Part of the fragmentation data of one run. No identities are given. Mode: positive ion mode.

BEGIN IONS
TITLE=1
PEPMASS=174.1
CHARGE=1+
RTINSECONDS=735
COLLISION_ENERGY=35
105.2 62
114.3 319
115.2 60
117.3 56
118.2 60
128.2 868
132.3 300
143.7 149
145.5 58
146.3 323
153.4 383
156.1 999
157.2 85
164.8 135
END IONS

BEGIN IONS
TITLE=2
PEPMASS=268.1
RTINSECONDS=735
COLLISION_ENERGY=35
136.2 999
END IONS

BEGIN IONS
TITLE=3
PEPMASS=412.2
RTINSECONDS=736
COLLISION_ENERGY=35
132.2 999
283.3 19
344.0 269
349.1 12
374.6 22
375.9 13
END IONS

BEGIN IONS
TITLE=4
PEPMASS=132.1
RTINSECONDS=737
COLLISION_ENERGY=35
86.3 999
END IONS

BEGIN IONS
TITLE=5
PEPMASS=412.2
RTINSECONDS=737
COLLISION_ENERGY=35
132.3 999
275.4 12
281.0 26
283.1 21
343.9 279
352.0 10
379.4 15
394.1 12
400.5 24
END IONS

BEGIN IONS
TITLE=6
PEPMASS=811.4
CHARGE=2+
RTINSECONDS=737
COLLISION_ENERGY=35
666.1 105
680.2 443
681.0 118
722.7 107
728.2 46
736.9 999
737.9 59
788.2 106
788.9 60
793.5 94
1066.4 53
1164.5 79
1165.5 140
1222.6 63
END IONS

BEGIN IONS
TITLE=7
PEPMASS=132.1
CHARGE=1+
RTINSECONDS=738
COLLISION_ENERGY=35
86.3 999
END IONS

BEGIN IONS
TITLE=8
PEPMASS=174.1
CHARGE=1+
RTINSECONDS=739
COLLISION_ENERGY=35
97.3 94
114.2 537
128.2 999
132.3 524
133.1 101
145.4 141
146.3 107
151.3 202
152.4 182
153.3 494
155.4 215
156.2 779
162.0 98
165.0 286
END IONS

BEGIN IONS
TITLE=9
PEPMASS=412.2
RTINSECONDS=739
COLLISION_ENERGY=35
132.2 999
278.8 10
343.3 23
344.0 277
394.1 11
396.2 11
400.7 11
END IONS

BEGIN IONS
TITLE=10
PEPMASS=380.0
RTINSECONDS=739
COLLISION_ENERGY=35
249.1 84
310.0 27
311.1 147
312.0 999
END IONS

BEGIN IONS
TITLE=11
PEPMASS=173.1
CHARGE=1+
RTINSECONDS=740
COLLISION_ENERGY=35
59.4 280
87.2 289
104.3 892
117.1 312
127.1 410
130.3 292
131.2 270
132.2 999
143.0 259
150.2 233
152.4 519
155.1 821
156.2 766
164.1 385
END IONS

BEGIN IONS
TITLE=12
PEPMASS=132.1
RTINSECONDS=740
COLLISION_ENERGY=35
86.2 999
END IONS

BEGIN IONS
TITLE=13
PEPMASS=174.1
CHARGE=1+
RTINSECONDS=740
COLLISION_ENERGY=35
97.3 115
114.1 120
118.3 172
128.1 999
132.3 524
142.4 126
143.6 314
145.1 158
146.4 152
153.1 551
156.0 704
157.3 164
159.3 146
164.6 312
END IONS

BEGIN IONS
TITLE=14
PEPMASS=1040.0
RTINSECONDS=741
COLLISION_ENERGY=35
816.4 344
885.9 999
END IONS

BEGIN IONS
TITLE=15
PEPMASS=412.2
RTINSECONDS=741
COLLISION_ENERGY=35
132.2 999
280.8 12
343.8 210
374.4 10
383.9 13
393.7 12
394.8 10
396.3 20
END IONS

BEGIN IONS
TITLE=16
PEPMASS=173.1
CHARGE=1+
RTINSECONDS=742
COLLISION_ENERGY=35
104.3 999
113.3 210
117.3 272
127.2 288
130.3 230
131.4 290
132.2 753
145.2 300
149.9 246
152.1 384
152.7 292
155.1 865
156.2 640
164.1 341
END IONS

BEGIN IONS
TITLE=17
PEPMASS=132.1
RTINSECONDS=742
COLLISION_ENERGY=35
86.3 999
END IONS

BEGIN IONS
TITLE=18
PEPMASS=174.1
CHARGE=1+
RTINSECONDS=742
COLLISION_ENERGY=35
114.3 797
118.4 170
128.2 720
131.4 109
132.3 559
133.2 130
143.7 403
146.2 427
150.6 196
152.6 118
153.2 466
156.1 999
164.7 422
165.4 172
END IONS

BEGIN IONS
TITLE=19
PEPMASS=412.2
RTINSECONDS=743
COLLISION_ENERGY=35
132.3 999
256.2 17
262.6 13
279.1 17
284.0 13
325.9 12
332.9 23
344.0 325
374.8 16
395.0 16
397.2 10
398.9 13
403.4 43
END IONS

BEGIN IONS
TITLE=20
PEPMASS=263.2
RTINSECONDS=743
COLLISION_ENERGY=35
132.2 770
150.4 210
190.8 141
214.0 136
215.4 178
217.0 524
218.7 211
221.9 238
235.0 334
242.0 186
245.1 999
248.1 142
253.6 209
254.2 351
END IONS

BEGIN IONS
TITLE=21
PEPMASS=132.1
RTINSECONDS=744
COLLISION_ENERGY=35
86.3 999
END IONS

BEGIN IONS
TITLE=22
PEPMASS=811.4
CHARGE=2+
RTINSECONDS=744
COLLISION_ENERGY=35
666.2 176
666.9 44
680.2 494
681.0 133
722.9 184
736.4 213
737.2 999
788.5 205
793.5 94
1065.4 50
1066.6 57
1164.5 48
1165.5 180
1222.6 85
END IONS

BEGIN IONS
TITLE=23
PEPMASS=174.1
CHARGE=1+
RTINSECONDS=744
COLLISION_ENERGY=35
114.2 437
118.2 123
128.1 554
132.3 206
133.2 171
144.2 204
146.0 238
151.0 203
153.3 604
156.0 999
157.2 221
162.2 209
164.9 319
165.8 111
END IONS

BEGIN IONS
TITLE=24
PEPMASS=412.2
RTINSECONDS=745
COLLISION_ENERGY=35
132.2 999
282.6 22
284.2 28
308.1 21
324.3 23
343.9 587
346.3 27
374.7 42
388.3 27
392.1 24
393.9 80
396.3 33
400.2 81
401.1 26
END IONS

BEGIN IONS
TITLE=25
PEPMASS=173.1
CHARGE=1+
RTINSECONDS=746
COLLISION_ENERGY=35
104.3 540
117.3 348
127.1 310
128.2 236
130.3 237
131.4 538
132.3 999
143.3 361
145.2 514
152.1 990
155.1 932
156.2 501
161.3 277
164.2 358
END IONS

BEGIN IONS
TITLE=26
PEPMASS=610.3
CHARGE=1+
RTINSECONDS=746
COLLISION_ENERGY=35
195.2 152
236.2 79
365.3 90
366.3 126
368.1 81
369.3 101
397.2 624
398.2 999
436.2 90
437.2 143
448.2 663
449.3 966
577.3 80
578.2 338
END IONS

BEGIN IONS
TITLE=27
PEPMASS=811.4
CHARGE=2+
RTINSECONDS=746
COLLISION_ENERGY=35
666.3 118
679.9 127
680.5 440
722.8 115
728.2 48
736.9 999
788.4 166
789.1 66
793.6 77
1066.5 66
1164.5 78
1165.5 146
1166.6 50
1222.7 69
END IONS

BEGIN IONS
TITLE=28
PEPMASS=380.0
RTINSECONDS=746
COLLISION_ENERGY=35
249.2 25
312.0 999
END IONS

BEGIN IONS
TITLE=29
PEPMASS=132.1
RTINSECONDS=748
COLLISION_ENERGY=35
86.3 999
END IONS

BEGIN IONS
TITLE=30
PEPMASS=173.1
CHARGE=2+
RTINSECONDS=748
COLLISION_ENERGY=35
59.4 264
99.2 194
117.1 160
127.2 303
128.2 183
130.4 162
131.4 466
132.1 999
145.3 301
152.5 947
155.1 632
156.2 383
160.9 194
164.1 521
END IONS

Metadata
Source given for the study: Spinacia oleracea
Instrument: LTQ-FT (Thermo Fisher Scientific)
This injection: tissue: leaf; organism: Spinacia oleracea; cultivar: Kurohaminstarland
Dataset: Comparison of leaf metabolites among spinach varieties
